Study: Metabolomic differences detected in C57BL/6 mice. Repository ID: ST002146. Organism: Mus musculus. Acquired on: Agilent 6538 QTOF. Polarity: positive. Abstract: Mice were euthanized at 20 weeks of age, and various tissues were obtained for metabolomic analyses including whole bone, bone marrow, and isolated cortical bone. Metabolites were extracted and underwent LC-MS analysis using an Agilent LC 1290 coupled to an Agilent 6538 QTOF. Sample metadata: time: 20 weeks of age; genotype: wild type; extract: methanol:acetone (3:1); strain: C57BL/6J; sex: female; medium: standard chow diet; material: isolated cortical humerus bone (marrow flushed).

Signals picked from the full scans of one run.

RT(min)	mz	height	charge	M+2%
11.52	132.063	1.4e3	-	-
11.52	220.875	1.3e3	-	-
11.54	381.291	1.1e3	-	-
11.56	184.883	4.6e3	-	-
11.56	158.959	1.5e3	-	-
11.56	226.158	1.2e3	-	-
11.58	213.881	1.8e3	-	-
11.58	305.148	1.4e3	-	-
11.68	178.884	1.3e3	-	-
11.72	114.955	2.5e3	-	-
11.72	213.886	1.9e3	-	-
11.72	198.125	1.2e3	-	-
11.79	243.936	1.4e3	-	-
11.81	108.961	3.5e3	-	-
11.81	126.961	3.1e3	-	-
11.81	141.953	3.0e3	-	-
11.81	128.960	1.2e3	-	-
11.86	220.880	1.5e3	-	-
11.88	285.276	1.8e3	-	-
11.88	215.119	1.5e3	-	-
11.88	168.933	1.1e3	-	-
11.90	217.097	4.4e3	-	-
11.90	226.152	1.2e3	-	-
11.97	102.127	2.0e3	-	-
11.97	282.902	1.5e3	-	-
11.99	120.968	3.0e3	-	-
11.99	301.134	1.5e3	-	-
11.99	158.972	1.3e3	-	-
12.02	297.164	1.3e3	-	-
12.04	353.263	1.8e3	-	-
12.04	132.063	1.5e3	-	-
12.13	123.962	3.3e3	-	-
12.13	289.119	1.2e3	-	-
12.15	213.881	1.3e3	-	-
12.15	198.125	1.1e3	-	-
12.17	288.918	1.6e3	-	-
12.22	231.900	2.0e3	-	-
12.22	241.877	1.6e3	-	-
12.22	301.140	1.3e3	-	-
12.22	175.915	1.3e3	-	-
12.22	222.895	1.2e3	-	-
12.24	114.914	2.2e3	-	-
12.24	285.271	1.8e3	-	-
12.27	174.143	2.5e3	-	-
12.27	132.063	1.3e3	-	-
12.29	120.964	3.0e3	-	-
12.29	128.948	1.6e3	-	-
12.31	141.957	2.3e3	-	-
12.36	161.981	1.7e3	-	-
12.38	120.968	3.5e3	-	-
12.38	160.176	1.3e3	-	-
12.38	267.266	1.2e3	-	-
12.38	324.886	1.2e3	-	-
12.40	157.886	1.2e3	-	-
12.40	381.291	1.2e3	-	-
12.42	158.959	1.6e3	-	-
12.42	563.705	1.1e3	-	-
12.47	134.891	1.3e3	-	-
12.47	213.886	1.3e3	-	-
12.52	126.957	2.2e3	-	-
12.58	116.928	1.1e3	-	-
12.61	126.124	1.6e3	-	-
12.65	107.965	7.0e3	-	-
12.65	166.128	2.2e3	-	-
12.65	1259.933	1.7e3	-	-
12.70	123.962	2.3e3	-	-
12.70	581.514	1.3e3	-	-
12.72	137.106	3.1e3	-	-
12.81	324.886	1.3e3	-	-
12.83	143.995	2.7e3	-	-
12.83	102.951	2.1e3	-	-
12.86	161.101	1.1e3	-	-
12.88	111.943	2.0e3	-	-
12.88	161.981	1.7e3	-	-
12.88	1221.964	1.2e3	-	-
12.90	108.961	2.4e3	-	-
12.90	126.957	2.1e3	-	-
12.95	599.131	1.3e3	-	-
12.95	381.291	1.2e3	-	-
12.99	114.955	2.5e3	-	-
12.99	220.880	1.3e3	-	-
12.99	105.068	1.1e3	-	-
13.01	126.965	2.2e3	-	-
13.01	148.105	1.3e3	-	-
13.01	267.119	1.2e3	-	-
13.04	123.962	2.9e3	-	-
13.04	241.877	1.7e3	-	-
13.08	137.106	3.4e3	-	-
13.08	115.960	2.7e3	-	-
13.08	110.941	2.1e3	-	-
13.11	137.102	3.8e3	-	-
13.11	141.957	1.8e3	-	-
13.11	200.852	1.2e3	-	-
13.13	217.103	3.7e3	-	-
13.13	141.953	3.1e3	-	-
13.13	152.901	1.3e3	-	-
13.15	108.957	3.8e3	-	-
13.15	175.915	1.5e3	-	-
13.15	166.128	1.4e3	-	-
13.15	126.124	1.2e3	-	-
13.17	193.972	1.2e3	-	-
13.17	198.909	1.2e3	-	-
13.17	204.884	1.2e3	-	-
13.20	158.959	1.3e3	-	-
13.22	114.914	2.5e3	-	-
13.22	215.119	1.6e3	-	-
13.22	134.887	1.5e3	-	-
13.24	617.141	1.6e3	-	-
13.24	616.735	1.4e3	-	-
13.24	128.948	1.2e3	-	-
13.26	102.127	2.0e3	-	-
13.26	220.875	1.3e3	-	-
13.26	134.891	1.3e3	-	-
13.26	616.934	1.2e3	-	-
13.26	222.895	1.2e3	-	-
13.31	126.961	2.6e3	-	-
13.31	305.148	1.8e3	-	-
13.31	146.077	1.3e3	-	-
13.33	157.886	1.3e3	-	-
13.36	625.341	2.2e3	-	-
13.36	625.741	1.5e3	-	-
13.40	102.951	1.8e3	-	-
13.40	161.977	1.3e3	-	-
13.42	113.006	5.0e3	-	-
13.42	294.896	1.4e3	-	-
13.42	250.174	1.2e3	-	-
13.45	164.925	2.5e3	-	-
13.47	120.078	2.1e3	-	-
13.47	193.991	1.5e3	-	-
13.47	267.119	1.2e3	-	-
13.49	213.881	1.6e3	-	-
13.49	634.349	1.3e3	-	-
13.49	116.106	1.3e3	-	-
13.49	126.124	1.2e3	-	-
13.51	288.918	1.6e3	-	-
13.54	166.128	1.6e3	-	-
13.56	285.276	2.6e3	-	-
13.58	217.103	4.0e3	-	-
13.60	141.957	2.2e3	-	-
13.63	301.134	1.8e3	-	-
13.63	166.133	1.6e3	-	-
13.63	643.350	1.3e3	-	-
13.63	539.957	1.2e3	-	-
13.70	158.959	1.5e3	-	-
13.72	217.097	3.1e3	1	-
13.72	243.936	1.6e3	-	-
13.74	148.906	1.3e3	-	-
13.74	213.886	1.3e3	-	-
13.76	128.948	1.4e3	-	-
13.79	214.141	1.2e3	-	-
13.81	231.905	2.6e3	-	-
13.81	305.154	1.6e3	-	-
13.81	197.910	1.1e3	-	-
13.83	116.928	1.4e3	-	-
13.88	221.874	1.5e3	-	-
13.90	138.101	8.6e3	-	-
13.90	214.910	3.2e3	-	-
13.90	660.961	1.7e3	-	-
13.90	305.148	1.6e3	-	-
13.90	267.261	1.2e3	-	-
13.92	111.940	1.8e3	-	-
13.92	660.764	1.4e3	-	-
13.92	554.470	1.3e3	-	-
13.95	166.133	1.5e3	-	-
13.95	267.119	1.3e3	-	-
13.97	150.127	1.8e3	-	-
13.97	659.969	1.2e3	-	-
13.97	104.104	1.2e3	-	-
13.99	141.953	1.9e3	-	-
14.04	213.886	1.4e3	-	-
14.04	138.994	1.2e3	-	-
14.06	561.972	1.9e3	-	-
14.08	102.951	1.7e3	-	-
14.10	353.263	2.4e3	-	-
14.15	120.964	3.1e3	-	-
14.15	161.981	1.7e3	-	-
14.17	111.940	1.7e3	-	-
14.17	678.375	1.1e3	-	-
14.19	108.961	2.7e3	-	-
14.19	204.884	1.6e3	-	-
14.19	215.083	1.1e3	-	-
14.22	217.097	3.8e3	-	-
14.24	162.916	1.7e3	-	-
14.26	102.053	1.6e3	-	-
14.29	230.884	1.8e3	-	-
14.29	138.994	1.5e3	-	-
14.29	160.176	1.3e3	-	-
14.31	114.088	1.2e3	-	-
14.31	197.910	1.2e3	-	-
14.31	166.133	1.2e3	-	-
14.35	114.951	2.1e3	-	-
14.38	174.143	1.9e3	-	-
14.38	215.119	1.3e3	-	-
14.47	238.863	1.1e3	-	-
14.49	126.961	1.5e3	-	-
14.49	297.164	1.2e3	-	-
14.51	301.134	1.5e3	-	-
14.51	102.951	1.5e3	-	-
14.51	121.086	1.4e3	-	-
14.54	276.886	1.2e3	-	-
14.56	150.123	2.5e3	-	-
14.56	121.964	1.3e3	-	-
14.56	102.127	1.2e3	-	-
14.58	204.889	1.2e3	-	-
14.60	285.271	2.0e3	1	-
14.60	161.981	1.3e3	-	-
14.63	220.927	1.5e3	-	-
14.65	162.916	1.4e3	-	-
14.67	132.899	1.3e3	-	-
14.67	282.902	1.2e3	-	-
14.74	138.994	1.4e3	-	-
14.76	158.972	1.8e3	-	-
14.76	134.940	1.2e3	-	-
14.83	120.968	2.6e3	-	-
14.85	137.106	3.2e3	-	-
14.85	301.140	1.4e3	-	-
14.88	111.943	1.5e3	-	-
14.88	204.884	1.1e3	-	-
14.92	214.136	1.5e3	-	-
14.94	162.912	1.5e3	-	-
14.97	152.115	1.6e3	-	-
15.01	324.886	1.2e3	-	-
15.03	141.957	2.3e3	-	-
15.03	146.077	1.4e3	-	-
15.03	166.128	1.3e3	-	-
15.06	239.234	1.4e3	-	-
15.10	120.964	2.1e3	-	-
15.17	267.261	1.1e3	-	-
15.19	240.953	1.6e3	-	-
15.19	215.119	1.5e3	-	-
15.24	114.955	2.4e3	-	-
15.24	161.977	2.0e3	-	-
15.24	220.932	1.9e3	-	-
15.24	158.972	1.7e3	-	-
15.24	175.118	1.2e3	-	-
15.26	114.088	1.8e3	-	-
15.28	99.998	1.7e3	-	-
15.28	111.940	1.6e3	-	-
15.31	166.128	1.3e3	-	-
15.38	143.149	1.2e3	-	-
15.40	217.103	4.5e3	-	-
15.40	147.087	4.3e3	-	-
15.40	305.154	1.8e3	-	-
15.40	215.119	1.3e3	-	-
15.44	158.976	1.7e3	-	-
15.47	137.106	2.5e3	-	-
15.47	116.928	1.4e3	-	-
15.49	193.991	1.2e3	-	-
15.51	239.234	1.5e3	-	-
15.51	256.255	1.2e3	-	-
15.53	109.099	1.3e3	-	-
15.53	105.068	1.2e3	-	-
15.53	174.874	1.1e3	-	-
15.56	285.271	2.2e3	-	-
15.58	256.902	1.4e3	-	-
15.58	240.953	1.2e3	-	-
15.60	110.067	1.7e3	-	-
15.60	148.110	1.2e3	-	-
15.63	218.915	1.4e3	-	-
15.63	161.106	1.2e3	-	-
15.65	243.936	1.6e3	-	-
15.72	114.955	1.9e3	-	-
15.72	116.928	1.4e3	-	-
15.72	319.219	1.2e3	-	-
15.74	176.926	1.5e3	-	-
15.76	141.953	2.5e3	-	-
15.76	99.998	1.4e3	-	-
15.78	123.962	2.4e3	-	-
15.78	134.891	1.4e3	-	-
15.78	161.981	1.4e3	-	-
15.78	289.119	1.2e3	-	-
15.78	178.024	1.1e3	-	-
15.81	102.951	1.6e3	-	-
15.83	240.958	1.7e3	-	-
15.85	111.943	1.7e3	-	-
15.85	297.164	1.3e3	-	-
15.85	267.119	1.3e3	-	-
15.87	267.266	1.2e3	-	-
15.92	240.953	1.4e3	-	-
15.92	425.210	1.3e3	-	-
15.94	120.968	3.4e3	-	-
15.99	217.103	4.3e3	-	-
15.99	110.941	2.1e3	-	-
16.01	230.884	1.6e3	-	-
16.01	267.113	1.1e3	-	-
16.01	110.067	1.1e3	-	-
16.03	134.093	1.5e3	-	-
16.06	226.948	2.6e3	-	-
16.06	114.951	2.0e3	-	-
16.08	173.076	1.2e3	-	-
16.10	138.101	6.0e3	-	-
16.10	193.991	1.2e3	-	-
16.12	120.964	3.3e3	-	-
16.12	137.106	2.8e3	-	-
16.12	282.897	1.5e3	-	-
16.15	111.940	1.3e3	-	-
16.15	126.965	1.2e3	-	-
16.19	99.998	1.7e3	-	-
16.24	141.957	2.2e3	-	-
16.24	110.941	2.1e3	-	-
16.24	231.900	1.6e3	-	-
16.24	146.077	1.3e3	-	-
16.26	258.247	1.6e3	-	-
16.26	215.119	1.3e3	-	-
16.28	256.902	1.1e3	-	-
16.31	141.953	2.3e3	-	-
16.31	178.903	1.2e3	-	-
16.35	123.962	2.9e3	-	-
16.35	305.154	1.7e3	-	-
16.37	342.231	1.1e3	-	-
16.40	161.981	1.5e3	-	-
16.40	214.136	1.2e3	-	-
16.42	128.948	1.2e3	-	-
16.44	220.932	1.7e3	-	-
16.44	149.042	1.2e3	-	-
16.47	224.909	1.3e3	-	-
16.49	120.964	3.1e3	-	-
16.49	143.995	2.0e3	-	-
16.51	158.976	1.9e3	-	-
16.51	108.077	1.9e3	-	-
16.53	141.957	3.2e3	-	-
16.53	99.998	1.8e3	-	-
16.56	193.991	1.4e3	-	-
16.56	204.884	1.3e3	-	-
16.58	164.925	1.4e3	-	-
16.60	205.905	1.9e3	-	-
16.60	114.088	1.2e3	-	-
16.62	217.103	4.5e3	-	-
16.62	137.102	2.5e3	-	-
16.62	267.113	1.4e3	-	-
16.62	195.909	1.3e3	-	-
16.65	220.927	1.7e3	-	-
16.69	162.916	1.3e3	-	-
16.74	138.101	4.4e3	-	-
16.74	305.148	1.2e3	-	-
16.76	217.097	3.9e3	-	-
16.76	123.962	3.2e3	-	-
16.85	147.087	2.2e3	-	-
16.85	126.124	2.2e3	-	-
16.90	120.968	4.0e3	-	-
16.92	195.909	1.7e3	-	-
16.94	120.964	4.4e3	-	-
16.94	102.053	2.0e3	-	-
16.94	126.961	1.5e3	-	-
16.96	137.102	2.0e3	-	-
16.96	300.910	1.2e3	-	-
16.99	353.263	2.6e3	-	-
16.99	143.995	2.0e3	-	-
16.99	102.937	1.7e3	-	-
16.99	149.905	1.4e3	-	-
17.01	231.905	1.8e3	-	-
17.01	110.067	1.4e3	-	-
17.03	146.077	1.5e3	-	-
17.06	166.936	3.8e3	-	-
17.06	123.962	3.4e3	-	-
17.06	294.896	2.2e3	-	-
17.08	220.932	1.8e3	-	-
17.08	148.110	1.3e3	-	-
17.08	250.174	1.2e3	-	-
17.10	138.097	4.4e3	-	-
17.10	285.271	2.1e3	-	-
17.10	214.136	1.1e3	-	-
17.15	305.148	1.2e3	-	-
17.19	168.933	3.3e3	-	-
17.19	297.158	1.7e3	-	-
17.21	105.068	1.5e3	-	-
17.24	217.103	4.2e3	-	-
17.24	178.024	1.6e3	-	-
17.24	162.916	1.2e3	-	-
17.26	226.948	2.3e3	-	-
17.28	285.276	1.8e3	-	-
17.28	134.891	1.5e3	-	-
17.28	425.210	1.3e3	-	-
17.28	305.154	1.3e3	-	-
17.31	248.893	1.6e3	-	-
17.31	215.119	1.5e3	-	-
17.31	120.078	1.5e3	-	-
17.31	128.069	1.3e3	-	-
17.31	347.125	1.1e3	-	-
17.33	102.937	2.2e3	-	-
17.33	193.923	1.5e3	-	-
17.33	224.909	1.5e3	-	-
17.35	244.915	3.9e3	-	-
17.35	297.164	1.2e3	-	-
17.35	290.938	1.2e3	-	-
17.37	120.968	5.0e3	-	-
17.37	160.176	1.6e3	-	-
17.40	240.953	2.4e3	-	-
17.40	121.964	1.3e3	-	-
17.40	172.952	1.3e3	-	-
17.44	148.906	1.5e3	-	-
17.46	353.256	2.5e3	-	-
17.49	147.028	3.5e3	-	-
17.51	174.143	2.4e3	-	-
17.53	220.927	1.3e3	-	-
17.55	420.832	1.2e3	-	-
17.58	124.959	3.9e3	-	-
17.58	158.976	2.1e3	-	-
17.58	208.906	1.3e3	-	-
17.58	342.231	1.3e3	-	-
